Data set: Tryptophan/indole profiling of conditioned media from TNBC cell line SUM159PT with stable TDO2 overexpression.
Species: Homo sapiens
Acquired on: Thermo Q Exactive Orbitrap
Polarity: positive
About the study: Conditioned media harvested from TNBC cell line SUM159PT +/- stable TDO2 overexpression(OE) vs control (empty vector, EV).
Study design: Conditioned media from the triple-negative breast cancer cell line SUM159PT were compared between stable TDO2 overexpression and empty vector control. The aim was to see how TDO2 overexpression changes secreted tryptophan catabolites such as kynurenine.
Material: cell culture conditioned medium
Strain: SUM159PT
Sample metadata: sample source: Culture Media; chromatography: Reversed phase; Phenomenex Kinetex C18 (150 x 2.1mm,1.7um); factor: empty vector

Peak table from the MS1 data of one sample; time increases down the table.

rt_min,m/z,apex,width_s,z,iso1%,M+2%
0.04,121.101,1.3e4,3,-,-,-
0.05,159.101,1.3e4,2,-,-,-
0.06,141.102,1.4e4,6,-,-,-
0.06,160.972,1.3e4,8,-,-,-
0.06,104.008,1.3e4,11,-,-,-
0.06,143.034,1.3e4,4,-,-,-
0.07,156.042,1.3e4,2,-,-,-
0.08,154.997,2.0e4,6,-,-,-
0.08,199.975,1.5e4,3,-,-,-
0.08,135.970,1.4e4,5,-,-,-
0.08,179.990,1.3e4,3,-,-,-
0.08,131.011,1.3e4,4,-,-,-
0.09,123.049,4.8e4,6,-,-,-
0.09,155.987,1.8e4,8,-,-,-
0.09,185.984,1.5e4,4,-,-,-
0.09,140.011,1.5e4,26,-,-,-
0.09,170.961,1.3e4,2,-,-,-
0.10,223.169,1.3e4,12,-,-,-
0.10,132.977,1.1e4,5,-,-,-
0.10,89.008,1.3e4,12,-,-,-
0.12,113.967,1.6e4,4,-,-,-
0.12,127.050,1.0e4,2,-,-,-
0.12,321.987,1.8e4,4,-,-,-
0.13,126.990,1.6e4,8,-,-,-
0.13,81.053,1.5e4,19,-,-,-
0.14,103.032,1.9e4,15,-,-,-
0.14,174.976,1.2e4,7,-,-,-
0.15,139.050,8.1e4,3,-,-,-
0.15,181.993,1.2e4,3,-,-,-
0.17,193.122,1.4e4,9,-,-,-
0.17,142.939,9.6e3,5,-,-,-
0.18,139.050,8.0e4,2,-,-,-
0.18,170.961,1.5e4,11,-,-,-
0.18,226.011,1.3e4,4,-,-,-
0.18,138.480,1.2e4,3,-,-,-
0.18,217.105,1.1e4,2,-,-,-
0.19,110.522,3.0e5,8,-,-,-
0.19,94.546,8.5e4,9,-,-,-
0.19,215.980,1.2e4,2,-,-,-
0.19,99.514,1.5e4,5,-,-,-
0.19,118.035,1.5e4,4,-,-,-
0.19,132.975,1.3e4,4,-,-,-
0.19,81.014,1.3e4,9,-,-,-
0.19,126.066,1.2e4,2,-,-,-
0.19,193.158,1.2e4,4,-,-,-
0.19,163.075,1.1e4,2,-,-,-
0.20,143.034,1.3e4,6,-,-,-
0.21,90.528,1.3e4,3,-,-,-
0.21,132.531,1.1e4,3,-,-,-
0.22,124.043,2.5e4,16,-,-,-
0.22,102.037,1.7e4,5,-,-,-
0.24,113.960,1.6e4,5,-,-,-
0.24,138.066,1.6e4,20,-,-,-
0.24,212.003,1.3e4,7,-,-,-
0.25,94.545,9.0e4,10,-,-,-
0.25,321.986,1.5e4,4,-,-,-
0.25,97.534,1.3e4,3,-,-,-
0.25,101.034,1.2e4,3,-,-,-
0.26,139.098,1.5e4,19,-,-,-
0.26,107.529,1.5e4,8,-,-,-
0.26,141.102,1.3e4,4,-,-,-
0.26,271.226,1.3e4,2,-,-,-
0.26,208.190,1.2e4,3,-,-,-
0.26,131.011,1.2e4,6,-,-,-
0.27,197.103,2.1e4,25,-,-,-
0.27,154.997,1.9e4,10,-,-,-
0.27,149.966,1.8e4,17,-,-,-
0.27,242.982,1.7e4,2,-,-,-
0.27,252.174,1.6e4,15,-,-,-
0.27,127.972,1.4e4,6,-,-,-
0.27,120.981,1.4e4,2,-,-,-
0.27,104.034,1.4e4,5,-,-,-
0.27,141.066,1.3e4,17,-,-,-
0.27,137.060,1.3e4,12,-,-,-
0.27,227.164,1.3e4,3,-,-,-
0.27,117.102,1.1e4,4,-,-,-
0.28,110.522,2.4e5,2,-,-,-
0.28,88.525,2.0e4,14,-,-,-
0.28,97.028,1.9e4,26,-,-,-
0.28,192.061,1.6e4,4,-,-,-
0.28,185.984,1.3e4,6,-,-,-
0.29,159.101,1.7e4,15,-,-,-
0.29,144.961,1.3e4,5,-,-,-
0.29,139.976,1.3e4,4,-,-,-
0.29,125.529,1.3e4,2,-,-,-
0.29,164.920,1.2e4,5,-,-,-
0.30,133.927,1.9e4,12,-,-,-
0.30,93.070,1.3e4,3,-,-,-
0.31,250.147,1.4e4,12,-,-,-
0.32,156.042,1.1e4,10,-,-,-
0.32,71.060,1.1e4,7,-,-,-
0.32,110.522,2.6e5,2,-,-,-
0.32,86.079,2.1e4,16,-,-,-
0.32,103.131,1.8e4,20,-,-,-
0.32,109.524,1.6e4,12,-,-,-
0.32,125.002,1.5e4,17,-,-,-
0.32,107.085,1.3e4,4,-,-,-
0.32,75.063,1.2e4,6,-,-,-
0.32,172.097,1.1e4,3,-,-,-
0.33,175.119,1.7e4,21,-,-,-
0.33,127.050,1.1e4,4,-,-,-
0.35,143.034,1.1e4,4,-,-,-
0.36,99.514,1.4e4,3,-,-,-
0.37,110.522,2.6e5,4,-,-,-
0.37,132.531,1.6e4,4,-,-,-
0.37,136.112,1.6e4,12,-,-,-
0.37,154.996,1.6e4,7,-,-,-
0.37,141.102,1.5e4,5,-,-,-
0.37,101.096,1.5e4,9,-,-,-
0.37,124.059,1.3e4,5,-,-,-
0.39,277.965,2.1e4,9,-,-,-
0.39,89.008,1.7e4,4,-,-,-
0.39,101.035,1.6e4,10,-,-,-
0.39,181.014,1.4e4,14,-,-,-
0.39,125.082,1.2e4,2,-,-,-
0.39,191.997,1.2e4,3,-,-,-
0.39,242.982,1.2e4,5,-,-,-
0.39,200.032,1.2e4,4,-,-,-
0.39,171.005,1.1e4,4,-,-,-
0.41,321.987,1.7e4,11,-,-,-
0.41,102.030,1.7e4,8,-,-,-
0.41,121.101,1.3e4,6,-,-,-
0.41,112.520,2.1e4,21,-,-,-
0.41,154.997,1.9e4,7,-,-,-
0.41,227.164,1.9e4,6,-,-,-
0.41,129.052,1.9e4,20,-,-,-
0.41,212.003,1.8e4,11,-,-,-
0.41,149.060,1.8e4,14,-,-,-
0.41,192.062,1.6e4,5,-,-,-
0.41,252.174,1.6e4,8,-,-,-
0.41,100.112,1.5e4,6,-,-,-
0.41,223.169,1.4e4,5,-,-,-
0.41,193.122,1.3e4,4,-,-,-
0.41,176.029,1.1e4,4,-,-,-
0.41,360.904,1.0e4,5,-,-,-
0.42,102.037,1.4e4,2,-,-,-
0.43,288.948,1.9e4,21,-,-,-
0.44,81.014,1.6e4,6,-,-,-
0.44,104.034,1.4e4,5,-,-,-
0.45,110.522,2.8e5,7,-,-,-
0.45,94.547,5.3e4,6,-,-,-
0.45,132.531,1.7e4,5,-,-,-
0.45,138.480,1.3e4,3,-,-,-
0.45,110.060,1.3e4,8,-,-,-
0.45,83.049,1.3e4,5,-,-,-
0.45,127.050,1.2e4,4,-,-,-
0.45,143.959,1.3e4,7,-,-,-
0.46,205.086,1.7e4,8,-,-,-
0.46,149.096,1.3e4,6,-,-,-
0.46,197.117,1.3e4,6,-,-,-
0.47,80.948,1.6e4,22,-,-,-
0.47,137.060,1.3e4,3,-,-,-
0.47,174.976,1.3e4,3,-,-,-
0.47,164.920,1.2e4,4,-,-,-
0.47,193.158,1.2e4,4,-,-,-
0.49,110.017,2.7e4,4,-,-,-
0.49,94.546,6.0e4,2,-,-,-
0.51,185.984,1.7e4,9,-,-,-
0.51,99.092,1.5e4,3,-,-,-
0.51,193.122,1.4e4,3,-,-,-
0.51,144.961,1.3e4,4,-,-,-
0.52,83.058,4.1e4,6,-,-,-
0.52,143.033,3.4e4,2,-,-,-
0.52,154.984,2.2e4,5,-,-,-
0.52,165.091,1.7e4,20,-,-,-
0.54,198.001,4.5e5,3,-,-,-
0.54,121.027,2.2e5,3,-,-,-
0.54,174.034,2.2e5,3,-,-,-
0.54,172.018,2.2e5,3,-,-,-
0.54,97.008,2.1e5,3,-,-,-
0.54,202.029,1.6e5,3,-,-,-
0.54,138.034,1.2e5,2,-,-,-
0.54,187.029,9.0e4,2,-,-,-
0.54,156.023,8.7e4,2,-,-,-
0.54,225.995,8.2e4,1,-,-,-
0.54,133.007,7.3e4,1,-,-,-
0.54,221.017,6.5e4,1,-,-,-
0.54,179.013,6.3e4,1,-,-,-
0.54,84.011,5.3e5,1,-,-,-
0.54,87.004,3.7e5,3,-,-,-
0.54,159.000,1.1e5,1,-,-,-
0.55,92.043,1.4e5,2,-,-,-
0.55,153.948,1.0e5,3,-,-,-
0.55,111.541,5.6e5,4,-,-,-
0.55,134.987,2.4e5,3,-,-,-
0.55,90.006,1.7e5,2,-,-,-
0.55,200.995,1.2e5,2,-,-,-
0.55,126.536,1.1e5,2,-,-,-
0.55,157.028,1.1e5,2,-,-,-
0.56,165.067,5.9e5,2,-,-,-
0.56,150.014,5.7e5,2,-,-,-
0.56,272.997,5.6e5,2,-,-,-
0.56,139.988,5.4e5,2,-,-,-
0.56,88.509,5.4e5,2,-,-,-
0.56,114.964,5.3e5,2,-,-,-
0.56,106.992,5.3e5,3,-,-,-
0.56,91.524,5.3e5,2,-,-,-
0.56,79.519,5.3e5,2,-,-,-
0.56,103.032,5.2e5,2,-,-,-
0.56,248.900,5.2e5,2,-,-,-
